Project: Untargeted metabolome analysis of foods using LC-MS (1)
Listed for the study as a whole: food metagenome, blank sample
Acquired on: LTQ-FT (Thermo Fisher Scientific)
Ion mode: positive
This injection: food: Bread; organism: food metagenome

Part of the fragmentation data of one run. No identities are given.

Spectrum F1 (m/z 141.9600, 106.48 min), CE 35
m/z	intensità
97.8148	100
113.8406	5

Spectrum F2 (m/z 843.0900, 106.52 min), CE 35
m/z	intensità
343.9919	100
713.5072	44
814.2930	30
754.8221	23
808.5635	23
771.4717	20
768.3689	15
769.6702	8

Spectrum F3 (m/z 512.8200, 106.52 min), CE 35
m/z	intensità
466.8735	100
453.9330	82
489.1625	18
491.7749	17
499.1454	15
471.5166	14
503.1953	13
475.3125	10
494.2890	9
484.9533	9
453.2480	8
485.7366	8
503.8385	7
326.1512	5

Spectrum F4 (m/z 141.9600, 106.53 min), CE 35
m/z	intensità
97.8674	100
113.8978	5

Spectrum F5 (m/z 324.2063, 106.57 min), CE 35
m/z	intensità
268.1590	100
306.0122	5
212.2293	5
252.8027	3
288.0593	3
283.1890	2

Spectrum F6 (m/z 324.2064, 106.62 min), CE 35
m/z	intensità
268.1730	100
230.9451	9
212.1155	8
281.8869	4
280.2871	4
234.0812	3

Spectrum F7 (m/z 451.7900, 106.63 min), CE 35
m/z	intensità
361.9134	100
406.8516	16
414.3704	13
377.8583	12
442.3015	6
422.8413	6
433.4771	6
443.1270	5
403.1874	4
406.0653	4
342.0908	3
436.6839	3
423.9572	3
387.2976	2

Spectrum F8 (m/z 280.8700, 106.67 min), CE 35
m/z	intensità
262.8998	100
265.0156	63
234.9897	6
248.9032	5
275.8822	3
209.1723	2
252.8898	2

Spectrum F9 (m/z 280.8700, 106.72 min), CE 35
m/z	intensità
262.8189	100
264.9959	63
266.9810	11
235.0331	5
237.1523	3
232.8878	3

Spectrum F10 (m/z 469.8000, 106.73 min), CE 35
m/z	intensità
456.8915	100
442.7561	54
452.2338	53
410.9850	45
447.3206	39
442.0005	29
466.2325	27
326.0295	19
453.9784	17
435.1376	13
425.8386	6

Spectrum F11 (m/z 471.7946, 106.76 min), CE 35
m/z	intensità
458.2896	100
454.0795	49
448.8915	15
444.1950	7

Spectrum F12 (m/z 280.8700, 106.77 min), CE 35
m/z	intensità
262.8281	100
265.1116	66
261.0449	6
253.2400	5
271.9694	5
248.9762	3
235.2389	2
233.9113	2
169.9167	2

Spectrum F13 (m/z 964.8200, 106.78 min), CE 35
m/z	intensità
534.7744	100
905.0619	24
766.6656	7
561.8766	7

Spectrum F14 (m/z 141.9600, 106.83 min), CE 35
m/z	intensità
97.8882	100
113.8714	6

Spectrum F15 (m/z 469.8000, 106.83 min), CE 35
m/z	intensità
460.6846	100
428.4320	66
355.2724	54
452.0593	43

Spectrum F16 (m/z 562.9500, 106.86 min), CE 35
m/z	intensità
402.6258	100
533.3324	83
553.7316	70
518.7994	23

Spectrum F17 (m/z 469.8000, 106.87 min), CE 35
m/z	intensità
410.9148	100
432.2202	70
457.2524	68
383.7681	63
447.3629	59
449.5244	53
452.0409	34
460.3671	25
433.2369	20
318.8695	17
407.0583	14
220.9308	13
423.4380	13
426.0522	11

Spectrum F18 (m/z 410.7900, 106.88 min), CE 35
m/z	intensità
320.8176	100
396.8453	26
370.2615	13
344.3355	11
321.7735	8
397.4703	7
387.0822	7
362.7542	4
388.0338	3

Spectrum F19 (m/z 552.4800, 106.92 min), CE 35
m/z	intensità
523.8572	100
534.1583	55
534.8303	51
530.7094	45
477.6566	42
537.7529	39
415.8806	35
531.7355	33
514.8546	30
522.1453	27
536.4160	26
506.8583	25
448.0054	25
516.2314	22

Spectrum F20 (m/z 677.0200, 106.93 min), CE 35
m/z	intensità
639.8414	100
654.8668	49
675.0285	45
665.3124	34
607.7816	27
616.5496	22
649.4387	17
664.1453	15
404.8697	15
496.9685	10
669.6593	9
482.0090	7
323.0200	7
633.9107	6

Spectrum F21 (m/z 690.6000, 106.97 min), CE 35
m/z	intensità
668.2277	100
609.2258	32
682.8347	23
620.8577	20
644.0803	12
437.0411	8
594.0862	7
662.6978	7

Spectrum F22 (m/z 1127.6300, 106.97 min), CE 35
m/z	intensità
508.4633	100
919.5509	58
1023.5117	41
712.2336	38

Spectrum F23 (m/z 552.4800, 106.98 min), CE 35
m/z	intensità
524.8308	100
539.0578	93
505.7876	46
464.4060	44
516.0620	30
461.7663	29
489.2249	26
508.2825	22
462.5420	21
363.8969	18
542.7867	17
477.9385	17
479.5083	15
214.0954	15

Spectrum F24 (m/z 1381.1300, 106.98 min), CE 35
m/z	intensità
1235.4729	100
419.1543	92
1155.2634	82
1065.2236	70
717.2921	52

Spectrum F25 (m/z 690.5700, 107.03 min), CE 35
m/z	intensità
627.8334	100
654.4408	94
263.4657	28

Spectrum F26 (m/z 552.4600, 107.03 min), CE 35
m/z	intensità
516.4896	100
545.7529	94
445.0877	51
477.8468	44
462.7334	30
507.7767	27
422.7740	18
536.8332	18
363.7733	15
460.8336	8
